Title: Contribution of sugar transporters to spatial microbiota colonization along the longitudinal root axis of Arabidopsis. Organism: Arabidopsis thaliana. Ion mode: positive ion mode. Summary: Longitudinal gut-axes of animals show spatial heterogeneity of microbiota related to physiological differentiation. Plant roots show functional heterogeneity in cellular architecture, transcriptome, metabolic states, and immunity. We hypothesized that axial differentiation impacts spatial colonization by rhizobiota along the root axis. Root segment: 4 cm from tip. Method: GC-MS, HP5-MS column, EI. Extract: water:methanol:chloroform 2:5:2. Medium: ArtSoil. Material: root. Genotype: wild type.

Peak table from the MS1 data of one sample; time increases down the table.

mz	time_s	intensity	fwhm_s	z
207.029	636	2.3e3	6	-
155.097	639	1.8e4	2	1
139.067	639	3.8e3	2	-
179.061	640	2.2e3	2	-
207.030	646	1.4e4	2	1
419.027	646	6.1e3	2	-
285.042	646	6.1e3	2	-
330.957	646	5.0e3	2	1
117.019	646	5.0e3	2	-
310.966	646	4.0e3	2	1
368.952	646	3.8e3	2	1
205.045	646	3.8e3	3	-
344.996	646	3.2e3	2	-
323.000	646	3.0e3	2	-
329.117	646	2.9e3	2	-
296.924	646	2.8e3	2	-
145.084	646	2.6e3	1	-
192.999	646	2.5e3	2	-
271.077	646	2.3e3	1	1
265.015	646	1.3e4	2	-
248.985	646	1.3e4	2	1
299.057	646	9.3e3	2	1
98.058	646	7.0e3	2	1
487.068	646	6.7e3	2	1
70.065	646	6.5e3	2	-
191.003	646	6.2e3	2	-
267.011	646	5.3e3	1	1
312.950	646	3.8e3	2	-
200.070	646	3.8e3	2	-
266.014	646	3.6e3	2	-
294.936	646	3.1e3	2	-
71.084	647	2.7e3	3	-
85.099	647	2.5e3	2	-
192.089	648	1.0e4	2	-
72.038	648	7.6e3	2	-
151.032	648	7.1e3	2	-
177.045	648	7.1e3	2	-
75.103	648	5.6e3	5	-
193.086	648	4.4e3	2	1
260.084	648	4.1e3	2	-
207.075	648	3.9e3	1	1
115.002	648	3.9e3	2	-
163.092	648	3.5e3	1	-
91.054	648	2.7e3	2	-
319.079	648	1.6e4	2	1
171.044	648	1.5e4	1	1
143.050	648	1.5e4	1	1
306.144	648	1.5e4	2	-
150.050	648	8.8e3	2	-
305.136	648	8.1e3	2	-
61.011	648	5.6e3	2	-
129.036	648	4.7e3	4	-
203.052	648	4.6e3	2	-
116.062	648	4.3e3	2	-
99.023	648	2.2e3	1	-
158.062	650	3.5e3	2	1
157.088	650	3.1e3	2	-
141.064	652	7.8e3	2	1
97.099	653	3.5e3	3	-
147.968	653	2.7e3	2	-
114.072	653	2.6e3	2	-
201.128	653	2.2e3	1	-
86.041	653	1.0e4	2	1
200.125	653	7.3e3	2	-
128.085	653	6.8e3	1	-
130.058	653	4.0e3	3	-
112.055	653	3.0e3	3	-
274.184	653	2.6e3	2	-
89.040	654	3.1e3	3	-
67.053	654	2.8e3	4	-
102.070	654	2.8e3	3	-
100.056	654	1.0e4	3	-
117.066	654	8.4e3	1	-
161.095	654	2.3e3	2	1
116.062	654	5.1e3	2	-
185.060	654	4.9e3	2	1
243.094	654	4.4e3	2	-
101.043	654	3.7e3	2	-
128.051	654	3.3e3	1	-
111.042	654	1.0e4	2	-
141.070	654	9.6e3	2	1
83.049	654	8.0e3	2	-
172.089	654	4.9e3	2	-
275.108	654	4.0e3	2	1
159.081	654	2.4e3	2	-
129.036	655	2.6e3	1	-
227.135	655	5.2e3	3	1
221.082	656	2.2e3	2	-
87.054	657	2.3e3	4	-
154.102	658	2.8e3	2	-
117.035	659	9.7e3	2	-
215.141	659	7.5e3	2	-
111.114	659	5.7e3	2	1
125.094	659	4.0e3	2	1
145.062	659	3.2e3	1	-
95.083	659	2.6e3	2	-
71.047	659	2.3e3	2	-
127.109	659	1.1e4	2	1
69.031	659	1.0e4	2	-
245.152	659	9.8e3	2	1
139.109	659	8.7e3	2	1
69.068	659	8.6e3	2	1
216.149	659	7.3e3	1	-
129.035	659	5.6e3	2	-
213.127	659	5.3e3	2	1
109.099	659	4.3e3	2	1
96.091	659	3.4e3	2	-
121.098	659	2.9e3	1	1
130.062	659	2.8e3	2	-
229.156	659	2.7e3	2	-
231.137	659	3.9e3	1	1
99.061	659	2.5e3	2	-
191.088	660	1.8e4	2	1
267.081	661	4.3e3	2	-
207.029	663	2.4e3	14	-
217.103	663	7.1e3	2	1
221.081	663	3.5e3	3	-
176.089	666	4.5e3	1	-
128.086	666	3.1e3	2	-
348.153	666	2.8e3	1	-
317.112	666	2.3e3	1	-
221.082	667	2.6e3	2	-
202.068	667	1.8e4	1	1
117.034	667	1.1e4	2	-
306.131	667	8.6e3	1	1
216.083	667	8.1e3	2	-
160.077	667	8.1e3	2	1
163.094	667	7.8e3	1	-
70.026	667	4.7e3	2	-
132.033	667	4.4e3	2	-
174.074	667	4.2e3	1	-
101.056	667	4.1e3	1	-
292.118	667	4.1e3	2	-
334.126	667	4.0e3	1	1
116.086	667	3.7e3	1	-
204.091	667	3.5e3	2	-
349.151	667	3.1e3	2	1
235.112	667	2.8e3	2	-
244.079	667	2.7e3	1	-
245.068	668	2.8e3	2	-
172.090	668	2.7e3	1	-
83.027	668	2.2e3	2	-
131.034	668	1.2e4	3	-
150.051	668	3.0e3	3	-
214.068	668	1.0e4	2	1
121.535	668	5.5e3	2	1
112.056	668	5.2e3	2	-
72.038	668	5.2e3	4	-
154.066	668	4.6e3	2	-
155.074	668	2.7e3	2	-
107.538	668	2.5e3	2	-
114.037	668	2.4e3	2	-
93.540	668	2.3e3	2	-
140.051	668	1.2e4	3	1
66.022	668	4.0e3	3	-
159.077	668	2.7e3	2	-
86.050	668	2.5e3	2	-
93.542	668	2.3e3	2	-
237.110	669	3.7e3	1	-
94.063	669	3.3e3	2	-
96.079	669	1.5e4	2	-
82.064	669	4.3e3	2	-
110.094	669	2.5e3	2	-
61.010	669	1.3e4	3	1
67.051	669	2.4e3	3	-
276.104	670	1.2e4	2	1
186.056	670	1.0e4	2	1
139.084	670	4.6e3	2	-
248.109	670	3.6e3	1	1
201.079	670	2.3e3	2	-
173.085	670	3.1e3	2	-
219.101	672	3.0e3	1	-
60.030	672	2.5e3	2	-
246.130	672	1.7e4	2	-
172.094	672	1.1e4	2	-
130.053	672	1.1e4	1	-
131.039	672	1.1e4	2	-
133.044	672	9.6e3	2	-
73.123	672	8.6e3	2	-
214.102	672	5.4e3	2	-
247.129	672	4.8e3	1	-
232.114	672	4.5e3	2	-
157.082	672	4.0e3	2	-
68.049	672	3.6e3	2	-
102.069	672	3.5e3	2	-
114.071	672	3.2e3	2	-
69.030	672	2.9e3	1	-
129.064	672	2.9e3	3	-
140.084	672	2.9e3	2	-
99.058	672	2.8e3	1	-
100.010	672	2.5e3	1	-
128.086	672	2.3e3	2	-
142.066	672	1.5e4	2	-
143.053	672	1.3e4	2	-
146.079	672	4.5e3	2	-
144.060	672	3.6e3	2	-
173.095	672	2.9e3	2	-
71.083	673	2.2e3	2	-
299.067	674	4.7e3	2	1
252.073	675	6.4e3	2	-
